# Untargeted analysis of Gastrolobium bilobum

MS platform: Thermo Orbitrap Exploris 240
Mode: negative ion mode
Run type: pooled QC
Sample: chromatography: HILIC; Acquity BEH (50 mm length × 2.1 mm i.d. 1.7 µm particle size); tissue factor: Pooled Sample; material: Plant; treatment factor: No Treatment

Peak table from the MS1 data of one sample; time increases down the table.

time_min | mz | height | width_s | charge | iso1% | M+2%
1.22 | 281.9499 | 5.1e4 | 2 | - | - | -
1.22 | 485.1302 | 4.9e4 | 1 | - | - | -
1.22 | 212.8847 | 2.3e5 | 5 | - | - | -
1.22 | 213.8832 | 1.1e5 | 4 | - | - | -
1.22 | 136.9099 | 7.3e4 | 4 | - | - | -
1.22 | 263.9197 | 7.0e4 | 1 | - | - | -
1.22 | 165.8919 | 5.0e4 | 1 | - | - | -
1.22 | 224.9088 | 2.4e5 | 5 | - | - | -
1.22 | 245.8948 | 1.8e5 | 4 | - | - | -
1.22 | 141.8681 | 1.6e5 | 9 | - | - | -
1.23 | 102.9488 | 1.3e5 | 8 | - | - | -
1.23 | 239.9035 | 1.1e5 | 5 | - | - | -
1.23 | 307.8560 | 5.2e4 | 5 | - | - | -
1.23 | 478.1566 | 3.5e5 | 2 | 1 | 19 | -
1.23 | 461.1665 | 2.1e5 | 2 | - | - | -
1.23 | 188.8614 | 1.1e5 | 5 | - | - | -
1.23 | 451.1377 | 7.0e4 | 2 | - | - | -
1.23 | 427.1817 | 6.4e4 | 3 | - | - | -
1.23 | 210.8673 | 5.9e4 | 5 | - | - | -
1.23 | 325.1504 | 5.1e4 | 3 | - | - | -
1.23 | 361.1141 | 1.0e5 | 2 | - | - | -
1.23 | 143.8652 | 9.9e4 | 5 | - | - | -
1.23 | 145.9417 | 5.8e4 | 7 | - | - | -
1.23 | 378.1040 | 9.6e4 | 3 | - | - | -
1.24 | 191.8551 | 4.0e5 | 10 | - | - | -
1.24 | 342.1405 | 6.5e4 | 2 | - | - | -
1.24 | 265.8773 | 5.9e4 | 5 | - | - | -
1.24 | 146.9234 | 1.0e5 | 5 | - | - | -
1.24 | 506.1878 | 1.3e5 | 2 | - | - | -
1.24 | 168.8871 | 1.3e5 | 4 | - | - | -
1.24 | 199.8868 | 1.2e5 | 5 | - | - | -
1.24 | 164.0578 | 9.8e4 | 2 | - | - | -
1.24 | 159.8868 | 8.5e4 | 7 | - | - | -
1.24 | 489.1979 | 6.5e4 | 2 | - | - | -
1.24 | 462.1701 | 5.6e4 | 2 | - | - | -
1.24 | 192.9286 | 1.7e5 | 6 | - | - | -
1.25 | 227.0575 | 7.8e4 | 2 | - | - | -
1.25 | 182.8968 | 6.6e4 | 3 | - | - | -
1.25 | 338.8594 | 6.1e4 | 6 | - | - | -
1.25 | 161.8846 | 5.0e4 | 4 | - | - | -
